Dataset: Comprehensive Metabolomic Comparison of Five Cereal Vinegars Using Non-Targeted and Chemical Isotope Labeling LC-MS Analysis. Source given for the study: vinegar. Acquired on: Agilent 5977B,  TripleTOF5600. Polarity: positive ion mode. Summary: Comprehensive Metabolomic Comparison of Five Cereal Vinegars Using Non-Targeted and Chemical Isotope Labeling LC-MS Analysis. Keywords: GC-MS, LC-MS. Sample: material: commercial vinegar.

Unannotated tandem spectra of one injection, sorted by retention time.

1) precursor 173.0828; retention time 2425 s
strong (>30%): 90.9044
medium (5-30%): 131.9299 55.9370 56.9453 173.0833 71.9293
weak (<5%): 88.0153 72.9408 62.9859 103.0353 84.9602

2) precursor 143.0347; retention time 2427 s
strong (>30%): 143.0341 60.9906 57.9427 72.9388 84.9642 98.9631
medium (5-30%): 56.9468 73.9371 55.9375 102.0118 56.9371 55.0577 60.9565 55.9585 84.9568 83.0504 71.9523 101.9504
weak (<5%): 71.0495 57.0741

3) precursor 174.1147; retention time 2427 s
strong (>30%): 72.9402 90.9049 174.1184 86.0944 74.9339 132.9595
medium (5-30%): 55.9358 71.9292 55.0611 132.9310 57.0240

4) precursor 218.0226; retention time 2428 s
strong (>30%): 200.1293 84.0823
medium (5-30%): 156.1029 128.1067 70.0671 106.9969 56.9437 100.9372 81.0390 72.9361
weak (<5%): 130.9258 182.1184 200.1511 72.0775 138.0934 55.9363 114.9796

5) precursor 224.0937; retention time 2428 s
strong (>30%): 208.0340 192.0027
medium (5-30%): 96.9374 190.9966 137.9652 207.0326 67.9373 141.9316 163.9726 165.9883 73.0467 164.9855
weak (<5%): 210.0066 138.9729 134.0136 118.9998 115.0046 190.0209 83.9312 177.9926

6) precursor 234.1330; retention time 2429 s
strong (>30%): 216.1247 84.9622 192.9444
medium (5-30%): 55.9363 71.9579 127.8653 159.9460 128.9435 56.9440 192.9571 100.9292 172.9324 172.9491 57.0709 111.0446 105.0294 72.9349 69.0739
weak (<5%): 92.8988

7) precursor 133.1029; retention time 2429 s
strong (>30%): 74.9349 71.9300 72.9392 55.9382 92.8966
medium (5-30%): 59.9345 64.9750 91.9040 90.9038 86.0969 56.9349 89.0145 71.9558 56.9626 73.9389 56.9693
weak (<5%): 65.0415

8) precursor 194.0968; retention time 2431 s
strong (>30%): 135.0436 107.0498
medium (5-30%): 77.0400 134.8940 55.0244 58.0699
weak (<5%): 55.9388 79.0564 56.9469

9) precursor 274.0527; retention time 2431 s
strong (>30%): 201.0473
medium (5-30%): 84.9581 170.8645 141.8617 141.0720
weak (<5%): 51.0255

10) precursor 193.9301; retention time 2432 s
strong (>30%): 135.0433 107.0506
medium (5-30%): 77.0407 134.8911 79.0567
weak (<5%): 166.0920 58.0672

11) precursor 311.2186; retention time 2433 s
strong (>30%): 221.0859 164.9826 73.0477 207.0308
medium (5-30%): 230.9047 202.8956 95.0873 141.9586 56.9674 251.8713 84.9599 190.9989 191.0097 72.9349
weak (<5%): 56.9451

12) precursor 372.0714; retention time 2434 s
strong (>30%): 267.9990 251.9657 356.0701 73.0488 266.9978
medium (5-30%): 249.9895 282.0489 281.0542 355.1157 266.0231 74.0488 269.9778 223.9391 284.9998 355.0838 250.9697 248.9783 250.9552 147.0662 248.9938
weak (<5%): 150.0417 208.0488

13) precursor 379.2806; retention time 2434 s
strong (>30%): 379.2853
medium (5-30%): 204.9538 337.7970 292.7918 218.8730 84.9599 248.9533
weak (<5%): 230.8273

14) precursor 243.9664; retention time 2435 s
strong (>30%): 55.9375 100.9326 167.9432 197.8712 168.9624
medium (5-30%): 127.9508 71.9297 124.9316 72.9392 84.9626 133.9008 70.9563 132.0862 197.9675 160.9523 144.9052 56.9459 112.9697 77.0456 59.9327
weak (<5%): 156.8952 141.9618

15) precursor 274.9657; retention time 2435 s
strong (>30%): 202.0510 192.9358 126.9516 201.0470 55.9368 100.9287 84.9602 72.9377
medium (5-30%): 200.9652 185.9623 159.9411 144.8657 186.8775 172.8571 77.0369 57.0735 96.9617 215.8684 125.8656 55.0213 215.8528 182.9722

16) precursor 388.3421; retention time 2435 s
strong (>30%): 267.0001 355.0690 250.9677
medium (5-30%): 73.0488 101.0611 281.0549 129.0542 248.9805 111.0420 265.0208 222.9391 371.0958 249.0004 207.0012 133.0090 149.0438
weak (<5%): 370.1688 83.0521 285.0033

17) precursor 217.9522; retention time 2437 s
strong (>30%): 200.1274
medium (5-30%): 84.0831 156.1056 128.1092 55.9362 182.1149 83.0528 116.9766 72.9367 70.0675 158.9764
weak (<5%): 56.9476 72.0828 128.9521 110.0933 171.8538

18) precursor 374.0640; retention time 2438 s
strong (>30%): 358.0667 269.9963 268.9995 75.0463 251.9692
medium (5-30%): 251.0003 73.0493 267.9935 253.9743 156.8892 266.9945 74.0475 297.8359 268.0124 212.9463 356.0599 98.9819 173.8688 271.9812 253.9571 224.9255 120.9727

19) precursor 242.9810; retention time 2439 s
strong (>30%): 160.9951 72.9379 84.9613 55.9372 141.9572 97.9713 127.8842 155.8804 169.0000 56.9441 142.9598 173.8615 100.9308 126.9461 161.0132 128.0608 98.9757 98.0920 172.8649 171.0906
medium (5-30%): 72.9606 70.0633

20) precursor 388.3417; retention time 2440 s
strong (>30%): 266.9994 355.0687 250.9680
medium (5-30%): 73.0474 265.0206 129.0545 281.0475 371.0965 248.9832 302.8219 268.9722 207.0343 111.0475
weak (<5%): 147.0686 178.9635 205.0139 101.0678

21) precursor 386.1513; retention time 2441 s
strong (>30%): 341.0922
medium (5-30%): 214.9116 327.2117 308.8909 235.8697 232.8688 298.8064 280.9438 177.1219 254.9054
weak (<5%): 140.9111

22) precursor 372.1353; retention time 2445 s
strong (>30%): 268.0000 356.0679 266.9976 251.9687 250.9672
medium (5-30%): 73.0485 249.9893 282.0506 266.0196 74.0497 222.9355 248.9922 206.9864 101.0626 223.9373 129.0549 269.9784
weak (<5%): 178.9837 207.0384 192.0005 281.0540 130.0598

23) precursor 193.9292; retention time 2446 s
strong (>30%): 135.0425 107.0495 77.0410
medium (5-30%): 79.0554 134.8907 55.9376 152.0610 58.0674 152.9038 84.9577 51.0264
weak (<5%): 72.9419 89.0320 180.9022 65.0429 130.9138

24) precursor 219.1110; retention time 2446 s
strong (>30%): 201.1313 97.9681 56.9438 203.1464
medium (5-30%): 141.9548 115.9811 72.9397 85.0853 84.9545 55.9359 136.9267 76.9314 196.8691 91.0566 71.9318 145.0671 112.9941 136.9911 129.0217 79.0593 119.0803 84.0869

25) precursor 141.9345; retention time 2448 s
strong (>30%): 56.9449 55.9373
medium (5-30%): 72.9399 71.9311 100.9372

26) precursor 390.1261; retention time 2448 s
strong (>30%): 357.0643 268.9983
medium (5-30%): 207.0263 73.0486 267.0114 250.9895 373.0868 313.8840 266.9984 252.9687 75.0495 202.8654
weak (<5%): 250.9716 252.9551

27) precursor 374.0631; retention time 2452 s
strong (>30%): 269.9974 358.0663 268.9971 253.9708 73.0483
medium (5-30%): 115.0383 252.9549 74.0508 251.9718 133.0514 98.9872 142.9953 268.0011 342.0171 252.9730 192.9581 266.0121 223.9411 172.8627 150.0647 328.9946 143.8632

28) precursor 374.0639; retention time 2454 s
strong (>30%): 269.9949 253.9593 267.9970 268.9841 73.0488 74.0486 268.9972
medium (5-30%): 156.8939 252.9560 358.0579 358.0658 358.0825 242.9102 356.0628 333.0191 314.8145 283.0468 98.9833 98.9882 135.0061 133.0509 127.8859

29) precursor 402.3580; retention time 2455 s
strong (>30%): 214.9141 216.8773 288.8772 325.1610 272.8817 172.8617 129.0580 215.9721 209.8603 127.1131 297.9104 296.9272 275.9548
medium (5-30%): 135.0456 218.8745 201.8695 72.0828 140.9151 71.0886 142.8679 84.9582 156.8907

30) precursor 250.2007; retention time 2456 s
strong (>30%): 188.9080 190.9294 208.9093 149.9093 172.9342 132.9031
medium (5-30%): 144.9190 134.9108 232.1423 100.9300 160.9111 114.9463 188.9222 167.9055 142.9421 112.9540 180.9190 156.9543 149.8986 145.0088 72.9421 204.0710

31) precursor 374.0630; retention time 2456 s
strong (>30%): 269.9957 358.0672 98.9848 253.9603 252.9706 268.9997 268.0018 73.0496
medium (5-30%): 267.9867 156.8871 358.0953 270.0069 74.0534 270.9825 260.8730 198.9774 268.9865 251.9795 180.9636 174.9880 357.0606 84.9586

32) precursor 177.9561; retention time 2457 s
strong (>30%): 118.9200
medium (5-30%): 56.9664 130.0673 76.9317 91.0574 73.9365 72.9368 51.0295 80.0473
weak (<5%): 160.0717 117.9256 80.9672

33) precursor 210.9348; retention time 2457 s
strong (>30%): 151.8963 169.9028 134.9049 84.9630
medium (5-30%): 55.9382 70.9585 100.9925 84.9583 169.9123 91.0587 120.0775 56.9478 164.9217 119.9001 77.0413
weak (<5%): 70.0644

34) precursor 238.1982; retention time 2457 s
strong (>30%): 196.9442 133.9006 84.9615 56.9672 127.8878 55.9358 118.9146 228.9368 210.0873 132.9024 196.9756
medium (5-30%): 71.9516 124.0393 68.0508 122.0573 214.9745 198.8749 192.0714 98.9823 100.9368 81.0714 150.9104

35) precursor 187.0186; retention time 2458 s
strong (>30%): 55.9372 72.9383 56.9446 100.9338 128.9522
medium (5-30%): 97.9691 71.9297 100.9556 117.9358 145.9305 89.9407 105.9370 84.9602 96.9627 102.9476 59.9317 144.9238
weak (<5%): 101.9641 113.9625 56.9656

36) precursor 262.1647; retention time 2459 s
strong (>30%): 84.9605 55.9364 168.9591 100.9297 127.8854 182.9969 159.9416 167.9528 74.9553 56.9707 246.1131
medium (5-30%): 247.1226 244.1146 126.9415 175.0822 144.9577 72.9361 244.1730 132.9576 85.0278 130.9486 129.9722

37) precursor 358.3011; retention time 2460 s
strong (>30%): 341.0886
medium (5-30%): 229.0367 165.0699 115.0400 298.8709 341.1113 87.0475 91.0557 151.0554 91.0487 84.9621 268.9966 204.9813 228.0856 261.8633 168.0518 164.9451
weak (<5%): 140.9580 196.9461 281.2134 265.0639 171.8577

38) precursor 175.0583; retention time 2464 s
strong (>30%): 92.9004 133.9265
medium (5-30%): 70.9447 53.9411 74.9323 72.9381 57.9369 69.9355 55.9379 84.9602 115.9425 55.0576
weak (<5%): 80.9431 132.0700 56.9695 88.9088 114.9266 71.9293 126.9524 72.9873

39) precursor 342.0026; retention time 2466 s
strong (>30%): 342.0004 180.9583 215.9739 301.1304 166.0775 293.9712 127.0062 198.9634 298.9781 266.9929 166.9416 281.9737 285.0128 280.9713
medium (5-30%): 72.9391 184.9639 254.8362 167.9778 229.0906 153.0680 152.9689 312.0049

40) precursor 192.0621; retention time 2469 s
strong (>30%): 72.9387 55.9363 100.9316 130.0592 56.9447 80.9996 146.0949
medium (5-30%): 105.0677 150.9329 56.9653 160.9156 136.0701 74.9342 109.9031 92.8964 90.8992 86.9509 62.9848 56.9525 117.0545 105.9353 92.9089

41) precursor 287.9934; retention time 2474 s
strong (>30%): 215.9757 172.8665 167.9509 201.0066 55.9370 190.8650
medium (5-30%): 253.2255 98.9726 202.8662 197.9629 143.8549 179.9503 141.9698 178.9616 140.9910 56.9488 143.9587 110.9731 138.0817 72.9370 200.8681 195.9541

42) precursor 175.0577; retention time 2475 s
strong (>30%): 92.9013 133.9271
medium (5-30%): 70.9432 74.9333 53.9429 84.9609 55.9381 72.9384 98.9623 69.9329 71.9312 126.9597 55.0556
weak (<5%): 131.0647 57.9366 120.9594 56.9666 100.9479 77.0405 112.9560

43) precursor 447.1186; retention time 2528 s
strong (>30%): 341.0057 207.0335 149.0223 147.0639 326.9919 209.0311 324.9884 73.0483 343.0117
medium (5-30%): 149.0635 326.9736 354.8777 227.0510 223.0654 193.0011 342.9900 148.0742 223.0550 256.9673 110.9753 191.0045 167.0335
